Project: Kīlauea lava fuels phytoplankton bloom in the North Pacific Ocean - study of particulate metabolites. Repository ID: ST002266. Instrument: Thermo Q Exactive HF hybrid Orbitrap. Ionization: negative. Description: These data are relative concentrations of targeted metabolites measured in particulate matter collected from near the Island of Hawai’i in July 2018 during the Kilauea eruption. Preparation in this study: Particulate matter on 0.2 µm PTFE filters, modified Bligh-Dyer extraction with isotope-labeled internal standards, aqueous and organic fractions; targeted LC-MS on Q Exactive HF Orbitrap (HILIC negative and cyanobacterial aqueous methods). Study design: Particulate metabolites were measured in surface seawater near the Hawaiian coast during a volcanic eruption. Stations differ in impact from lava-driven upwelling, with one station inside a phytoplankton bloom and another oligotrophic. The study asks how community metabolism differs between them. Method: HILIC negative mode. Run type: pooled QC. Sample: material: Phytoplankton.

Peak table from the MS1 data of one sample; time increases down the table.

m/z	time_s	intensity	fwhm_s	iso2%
128.8640	607	9.2e4	23	-
109.0397	607	6.9e4	21	-
92.0243	607	5.7e4	6	-
101.0598	607	5.0e4	11	-
60.9832	608	1.6e5	14	-
197.9576	609	6.6e4	28	-
87.0076	609	6.3e4	32	-
173.9570	609	4.5e4	8	-
209.8436	609	4.3e4	14	-
96.9271	609	4.1e4	10	-
165.0187	609	3.7e4	7	-
92.0494	610	4.7e4	7	-
196.8012	611	6.6e4	55	-
291.0672	613	9.0e4	15	-
128.5155	613	8.4e4	7	-
294.8885	613	4.9e4	6	-
626.1310	614	4.9e4	6	-
132.8572	614	4.3e4	8	-
128.7835	614	4.3e4	7	-
289.0701	615	2.1e5	16	-
187.0608	615	8.1e4	9	-
190.9001	615	3.6e4	9	-
219.0454	616	1.6e5	12	-
181.0712	616	8.2e4	12	-
60.9569	616	5.1e4	17	-
130.9991	618	3.7e4	6	-
371.8690	620	6.2e4	21	-
260.7612	620	3.1e4	6	-
213.0727	621	5.0e4	9	-
110.8979	622	4.5e4	11	-
138.0188	622	3.8e4	18	-
228.0700	622	3.7e4	7	-
107.0352	622	1.2e5	6	-
72.9919	622	4.9e4	9	-
168.8355	623	5.0e4	27	-
292.8686	624	3.5e4	8	-
194.8036	625	1.0e5	26	-
60.9832	625	9.6e4	18	-
137.9173	625	5.3e4	31	-
89.0233	625	3.7e4	18	-
301.9831	626	3.7e4	11	-
430.8362	627	1.9e5	6	-
289.9089	627	1.9e5	4	-
293.8916	627	1.6e5	6	-
352.8587	627	1.0e5	5	-
176.8360	627	1.0e5	8	-
294.8890	627	9.7e4	7	-
130.5036	627	8.9e4	11	-
227.7055	627	8.5e4	13	-
156.9957	627	5.9e4	15	-
160.0272	627	4.9e4	13	-
116.9274	627	4.0e4	8	-
287.1253	629	1.3e5	10	-
130.7778	629	4.7e4	32	-
327.1203	630	2.4e5	6	-
130.8606	630	1.1e5	66	-
135.9202	630	6.5e4	31	-
132.4914	630	4.5e4	7	-
157.0150	630	4.3e4	9	-
167.0125	631	1.2e5	18	-
128.5153	631	9.5e4	17	-
227.7069	631	7.4e4	15	-
283.1303	631	6.7e4	6	-
260.9441	632	6.1e4	4	-
212.8618	632	4.6e4	6	-
262.9417	632	4.4e4	6	-
168.0174	633	6.5e4	7	-
498.3255	634	5.0e4	5	-
150.8598	635	1.3e5	37	-
215.0325	635	9.5e4	10	-
184.0069	636	1.9e5	100	-
340.9636	636	1.5e5	7	-
302.9896	636	1.1e5	7	-
400.9067	636	5.8e4	4	-
463.9892	636	5.4e4	8	-
338.9663	637	2.0e5	6	-
398.9097	637	1.3e5	6	-
396.9126	637	1.1e5	6	-
498.9916	637	9.4e4	14	-
240.7898	637	5.3e4	12	-
202.8282	637	4.6e4	9	-
128.7830	637	3.8e4	20	-
131.2744	638	1.2e5	15	-
130.5038	638	1.2e5	11	-
129.2686	638	1.0e5	15	-
304.9867	638	6.0e4	6	-
133.2807	638	5.8e4	26	-
132.4918	638	4.9e4	17	-
75.0074	638	4.2e4	12	-
192.8057	638	3.4e4	5	-
260.0780	639	4.8e4	6	-
173.0815	639	4.8e4	7	-
135.0290	641	3.0e5	7	-
203.0559	641	2.5e5	7	-
198.9539	641	2.0e5	60	-
227.7033	641	6.6e4	9	-
836.6767	641	5.5e4	7	-
197.9575	642	5.9e4	17	-
172.9103	642	4.6e4	6	-
597.4951	642	4.4e4	6	-
839.3378	642	4.4e4	7	-
329.4832	643	7.6e4	13	-
109.0397	643	7.3e4	8	-
87.0076	643	4.7e4	13	-
355.9854	643	4.7e4	9	-
259.9210	643	4.2e4	9	-
838.0069	644	1.6e5	8	-
99.9247	644	1.2e5	18	-
258.7643	644	1.2e5	48	-
128.8643	644	1.1e5	38	-
125.9455	644	9.8e4	17	-
409.9868	644	6.6e4	8	-
108.9187	644	5.7e4	15	-
89.9685	645	2.9e5	13	-
197.9728	645	1.5e5	18	-
356.9834	645	1.0e5	9	-
694.0015	645	7.6e4	7	-
464.9876	645	7.2e4	7	-
236.1139	645	6.8e4	8	-
695.9997	645	6.4e4	6	-
286.1067	645	5.6e4	8	-
250.9765	645	5.6e4	7	-
193.9787	645	2.1e5	14	-
74.9390	645	2.1e5	16	-
144.9690	645	1.6e5	14	-
254.7703	645	1.1e5	35	-
462.9903	645	8.2e4	5	-
328.4849	645	7.3e4	5	-
330.4819	645	6.9e4	17	-
118.0499	645	6.6e4	5	-
246.9825	645	5.1e4	7	-
299.9860	645	3.9e4	5	-
123.9483	646	9.8e4	13	-
499.6572	646	7.4e4	5	-
354.9864	646	6.3e4	8	-
260.7612	646	4.7e4	18	-
110.8979	646	4.6e4	6	-
516.9911	646	3.4e4	6	-
256.7673	647	1.3e5	33	-
838.6723	647	5.7e4	11	-
106.9217	647	4.4e4	12	-
345.1310	648	1.4e5	8	-
93.9220	648	8.3e4	5	-
95.9191	648	5.8e4	19	-
288.9094	649	3.0e5	4	-
292.8918	649	1.7e5	3	-
268.9018	649	1.7e5	3	-
234.9214	649	1.1e5	5	-
332.9165	649	8.5e4	5	-
140.9172	650	2.4e5	64	-
187.8830	650	1.8e5	3	-
60.9825	651	2.0e5	5	-
166.9273	651	1.5e5	25	-
122.9511	651	1.4e5	11	-
257.9394	651	1.3e5	6	-
135.8939	651	1.2e5	6	-
172.8297	651	1.0e5	15	-
110.9335	651	1.0e5	5	-
178.9449	651	7.4e4	12	-
170.9367	651	5.5e4	11	-
152.9470	652	2.5e5	26	-
170.8327	652	2.0e5	6	-
168.8356	652	1.3e5	5	-
208.9406	652	1.2e5	27	-
138.8592	652	1.1e5	8	-
96.9534	652	9.9e4	33	-
60.8694	653	2.7e5	5	-
178.8147	653	2.1e5	14	-
142.9164	653	1.5e5	35	-
151.9505	653	1.3e5	21	-
132.0557	653	1.0e5	18	-
152.9260	653	1.0e5	22	-
176.8167	653	9.8e4	26	-
180.8124	653	8.7e4	18	-
153.9477	653	6.7e4	12	-
239.1069	653	4.0e4	5	-
227.7030	654	6.6e4	8	-
89.0233	654	6.3e4	25	-
171.1384	654	5.2e4	9	-
252.8843	654	4.5e4	7	-
84.0079	656	6.9e4	24	-
154.0615	656	6.4e4	7	-
312.8974	656	3.6e4	5	-
79.9562	656	1.9e5	9	-
130.0275	656	6.1e4	7	-
98.0236	656	5.9e4	15	-
193.9728	656	4.6e4	7	-
243.0987	657	2.3e5	9	-
60.9474	657	1.1e5	16	-
227.7064	657	9.8e4	14	-
60.9740	657	9.1e4	21	-
60.9666	658	1.1e5	13	-
91.0581	659	1.9e5	7	-
107.0352	659	1.8e5	7	-
61.0169	659	1.6e5	10	-
210.9381	659	9.9e4	28	-
118.0404	659	7.0e4	18	-
137.9397	659	4.6e4	13	-
87.0076	659	4.3e4	16	-
155.0585	660	2.3e5	11	-
88.0392	660	1.3e5	9	-
239.1402	660	5.9e4	6	-
61.0029	661	1.5e5	11	-
95.9750	661	1.1e5	11	-
109.0397	662	1.1e5	8	-
114.9352	664	2.2e5	8	-
311.8973	664	7.7e4	12	-
214.0806	665	1.7e5	22	-
182.0314	665	1.1e5	8	-
348.8813	665	6.7e4	7	-
61.0047	666	7.0e4	9	-
223.7981	666	5.5e4	14	-
117.0397	667	2.4e5	22	-
71.0126	668	2.4e5	10	-
60.9803	668	1.7e5	6	-
85.0284	668	1.1e5	14	-
61.0095	668	9.4e4	10	-
310.8979	669	8.5e4	10	-
96.9837	669	7.0e4	11	-
61.0270	670	1.5e5	24	-
176.9562	670	7.1e4	28	-
256.2365	670	7.1e4	29	-
161.9794	670	6.7e4	10	-
133.0173	671	6.9e4	35	-
171.0058	671	6.8e4	9	-
87.0076	671	5.3e4	7	-
78.9657	672	1.4e5	51	-
111.0189	672	5.7e4	6	-
137.9397	673	5.7e4	6	-
138.8592	673	5.0e4	11	-
61.0024	673	1.9e5	8	-
60.9571	673	1.6e5	19	-
129.0184	673	1.6e5	9	-
61.0093	673	1.1e5	20	-
175.0306	673	8.4e4	22	-
193.9728	673	6.4e4	13	-
227.7071	674	1.0e5	9	-
230.9550	674	6.6e4	14	-
117.0183	674	5.7e4	25	-
222.9299	674	5.4e4	9	-
61.0270	675	1.8e5	16	-
130.9828	675	6.6e4	11	-
168.0146	677	5.4e4	8	-
61.0168	679	1.5e5	16	-
60.9665	679	1.2e5	16	-
136.9571	679	9.7e4	56	-
312.3974	679	7.3e4	8	-
311.8972	679	6.7e4	12	-
250.9631	679	6.2e4	10	-
96.9764	680	2.8e5	24	-
150.9496	680	2.8e5	50	-
132.0557	680	1.2e5	6	-
211.0374	680	6.4e4	10	-
114.9352	681	3.1e5	35	-
191.0557	681	1.9e5	7	-
162.9761	681	7.7e4	31	-
60.8694	683	3.1e5	23	-
208.9497	683	9.3e4	11	-
84.0079	683	7.4e4	5	-
63.9996	683	7.0e4	8	-
228.0702	683	6.8e4	33	-
136.9786	683	6.4e4	15	-
212.8725	683	5.8e4	13	-
254.8822	684	9.1e4	62	-
131.0453	684	5.3e4	7	-
60.9668	685	1.5e5	11	-
129.0548	685	4.6e4	6	-
135.9602	686	7.0e4	5	-
150.9374	686	6.0e4	9	-
171.1384	686	5.8e4	24	-
289.0421	687	1.4e5	7	-
174.9405	687	1.0e5	40	-
283.6296	687	8.5e4	61	-
211.2816	688	5.4e4	15	-
214.0803	689	2.4e5	29	-
178.0365	689	1.2e5	14	-
60.9794	689	1.2e5	32	-
148.1123	689	6.4e4	17	-
134.9840	689	5.6e4	8	-
230.9548	690	5.1e4	7	-
219.0508	691	3.0e5	8	-
116.9490	691	1.0e5	44	-
118.0404	691	4.7e4	4	-
101.0597	692	1.2e5	40	-
287.1254	692	1.2e5	11	-
94.9631	692	7.7e4	23	-
84.0079	692	7.5e4	19	-
173.9569	692	6.1e4	21	-
87.0076	692	6.1e4	17	-
136.8907	692	6.0e4	11	-
71.0126	693	2.8e5	11	-
61.0169	693	1.2e5	6	-
60.9745	693	7.4e4	5	-
172.9764	693	6.7e4	6	-
227.7018	693	5.3e4	6	-
331.1152	694	1.6e5	13	-
75.0076	694	1.4e5	36	-
252.8843	694	8.3e4	41	-
352.1464	695	3.0e5	10	-
154.9467	695	2.9e5	44	-
170.9963	695	1.2e5	27	-
399.1553	695	8.7e4	10	-
96.9837	695	8.7e4	36	-
109.0397	696	2.6e5	8	-
208.9343	696	1.6e5	34	-
391.1236	696	1.2e5	7	-
89.0233	696	7.0e4	18	-
375.1194	697	2.6e5	8	-
249.9703	697	1.8e5	92	-
61.0031	697	1.2e5	10	-
256.2366	697	1.0e5	10	-
98.0236	697	8.5e4	30	-
157.1227	698	2.2e5	68	-
152.9704	698	1.2e5	35	-
147.0291	698	8.0e4	13	-
130.9827	698	7.4e4	9	-
102.0550	698	6.2e4	11	-
212.8344	698	5.5e4	5	-
161.9794	698	5.0e4	7	-
60.9667	699	1.4e5	12	-
150.9373	699	6.7e4	10	-
214.0801	700	2.5e5	78	-
176.9562	700	7.8e4	9	-
212.8725	702	6.2e4	7	-
223.7979	702	7.0e4	6	-
61.0270	703	1.8e5	25	-
60.9740	703	9.8e4	22	-
118.9652	703	8.7e4	45	-
284.2681	703	8.3e4	15	-
213.0737	704	2.5e5	6	-
350.8676	704	1.7e5	63	-
77.9685	704	1.3e5	66	-
171.1384	704	7.9e4	6	-
148.1124	704	5.4e4	10	-
194.9055	705	2.0e5	49	-
61.0271	706	2.2e5	7	-
74.0236	706	1.3e5	14	-
135.9603	706	1.3e5	15	-
101.0233	706	7.8e4	67	-
121.0285	707	3.1e5	38	-
172.9762	707	6.8e4	9	-
129.0911	707	6.8e4	29	-
147.0291	708	9.9e4	7	-
175.0306	708	8.0e4	38	-
138.0188	708	7.9e4	64	-
107.0353	709	3.1e5	6	-
61.0019	709	2.6e5	7	-
109.0397	709	2.5e5	6	-
212.8345	709	8.4e4	6	-
114.9352	710	3.0e5	9	-
256.2366	710	5.9e4	8	-
174.8892	711	1.3e5	9	-
228.0701	711	8.1e4	39	-
208.9497	711	8.0e4	11	-
61.0172	712	9.7e4	6	-
61.0166	712	8.5e4	9	-
214.0484	713	1.6e5	14	-
98.0236	713	5.4e4	5	-
161.9794	715	1.0e5	11	-
85.0283	717	7.3e4	7	-
171.1385	718	7.2e4	12	-
193.9729	718	6.9e4	39	-
151.9504	718	5.6e4	6	-
117.0397	720	2.8e5	84	-
391.0218	720	9.5e4	12	-
133.0174	720	6.5e4	16	-
87.0076	720	6.3e4	9	-
147.0291	721	8.2e4	27	-
214.0815	722	1.7e5	16	-
311.8978	722	8.0e4	15	-
107.0352	723	2.7e5	6	-
109.0397	723	1.8e5	6	-
132.0558	723	1.1e5	8	-
139.0315	723	7.1e4	12	-
346.0565	723	1.6e5	12	-
174.9405	723	1.1e5	21	-
60.9743	723	9.9e4	5	-
129.0911	723	8.5e4	21	-
114.9352	724	3.0e5	13	-
84.0079	724	7.2e4	49	-
101.0233	724	6.9e4	9	-
103.0389	724	5.8e4	6	-
136.9786	724	5.8e4	17	-
61.0359	725	1.7e5	60	-
212.8344	725	6.3e4	21	-
194.9696	725	5.9e4	6	-
60.9475	726	2.2e5	44	-
352.0450	726	1.1e5	7	-
166.9274	726	6.9e4	8	-
60.9667	727	1.6e5	38	-
270.0662	727	1.2e5	51	-
115.0026	727	6.7e4	12	-
188.0560	728	1.5e5	8	-
227.7064	728	1.2e5	51	-
60.9736	728	1.2e5	23	-
284.2683	728	6.7e4	17	-
214.8325	729	7.0e4	9	-
122.9509	729	5.4e4	7	-
60.9566	730	1.9e5	19	-
130.9827	731	9.7e4	16	-
